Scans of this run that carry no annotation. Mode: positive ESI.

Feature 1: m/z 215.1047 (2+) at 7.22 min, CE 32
84.0806:50 84.9596:45 103.3837:31 108.9289:35 112.1462:29 114.4222:30 129.5512:36 136.3331:31 142.0686:42 168.9248:49 182.9023:100 182.9399:70 186.9338:44 198.1303:46 200.9483:67 201.0413:38 228.7154:31 320.4562:33

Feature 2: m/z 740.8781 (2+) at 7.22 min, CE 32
110.0715:100 120.0806:13 129.1026:26 136.0753:12 166.0620:5 209.1002:5 249.0995:7 266.1268:7 367.2082:8 395.2053:8 698.6821:6 699.0188:5 731.8718:18 732.3526:9 736.3796:5 738.7123:5 740.8835:40 810.8472:8

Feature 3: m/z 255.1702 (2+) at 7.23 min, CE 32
72.0808:10 81.0700:100 97.0767:7 99.0806:66 114.1028:97 188.1231:13 197.1295:6 215.1665:9 228.1550:8 236.1665:7 237.1598:27 237.6624:7 246.1655:9 290.2119:55 291.2134:9 332.2292:7 349.2601:35 350.2634:7

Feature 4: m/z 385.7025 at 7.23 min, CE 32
74.0604:81 84.0454:43 84.0813:53 110.0719:100 136.0752:61

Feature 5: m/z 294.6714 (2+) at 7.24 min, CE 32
60.0447:10 84.0445:11 84.0807:5 86.0965:100 87.1002:4 101.0710:27 105.0658:17 129.0662:4 132.1021:31 152.0561:5 181.0610:6 206.6140:4 208.8825:4 216.0981:31 233.1264:4 327.1314:6 344.1563:24 457.2369:4

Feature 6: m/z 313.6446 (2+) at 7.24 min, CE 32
86.0965:86 91.0544:25 149.0242:12 162.5535:8 257.1021:6 278.0434:8 281.0522:21 282.0522:7 283.0293:8 298.6391:39 299.0627:80 299.1400:10 300.0623:25 313.6447:100 352.0948:14 382.1059:8 483.1874:11 513.1951:18

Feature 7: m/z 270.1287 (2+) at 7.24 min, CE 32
70.6764:11 84.0807:22 86.0962:85 213.5863:16 270.1293:100 302.8065:15 426.1672:57

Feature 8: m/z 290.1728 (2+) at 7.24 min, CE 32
110.0712:16 201.1107:8 216.0337:51 218.8680:8 221.1663:12 221.6634:7 226.1615:9 234.0437:9 235.1640:28 244.1685:39 258.1652:44 258.6684:13 262.0388:47 267.1704:100 267.6720:28 280.0499:8 281.1659:9 290.1738:43

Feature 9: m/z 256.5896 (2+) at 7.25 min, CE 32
81.0691:13 84.9596:14 114.1034:15 136.9309:19 154.9414:16 196.9215:24 214.9322:16 216.2629:12 216.9129:13 224.9196:23 225.0435:12 226.5610:11 242.9290:100 243.0184:16 247.5845:98 248.0852:20 256.5902:20 260.9368:13

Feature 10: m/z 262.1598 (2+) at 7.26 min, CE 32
87.0556:30 143.5812:10 173.1304:11 182.1363:26 186.6365:14 195.6415:23 200.6339:36 209.6388:100 210.1396:19 213.1255:34 222.1315:13 223.6359:36 224.1384:11 232.6413:73 233.1434:15 363.2665:17 364.2487:10 409.2689:29

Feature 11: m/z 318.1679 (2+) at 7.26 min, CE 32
81.0703:5 84.0447:8 95.0604:6 110.0714:39 130.0499:12 136.0766:7 156.0770:100 157.0800:5 178.0986:9 185.0965:5 235.6341:4 267.1079:7 297.1836:15 300.1611:8 315.1956:26 316.1987:6 333.2071:9 426.2843:4

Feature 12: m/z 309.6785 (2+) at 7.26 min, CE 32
84.0446:31 86.0596:10 102.0548:13 110.0714:94 130.0502:63 152.5795:40 156.0769:35 166.5774:11 167.0913:11 204.6361:28 246.1553:17 255.1609:10 269.1567:14 286.6760:57 287.1765:21 309.6783:100 334.2368:18 419.3244:12

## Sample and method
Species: Homo sapiens
Mass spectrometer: Thermo Q Exactive HF-X Orbitrap
Clinical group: low semen quality
Material: seminal plasma
Birth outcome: Live birth
Sample: chromatography: Reversed phase; Acquity UPLC HSS T3 C18 (100 x 2.1mm, 1.8um); seminal quality: LSQ
Study: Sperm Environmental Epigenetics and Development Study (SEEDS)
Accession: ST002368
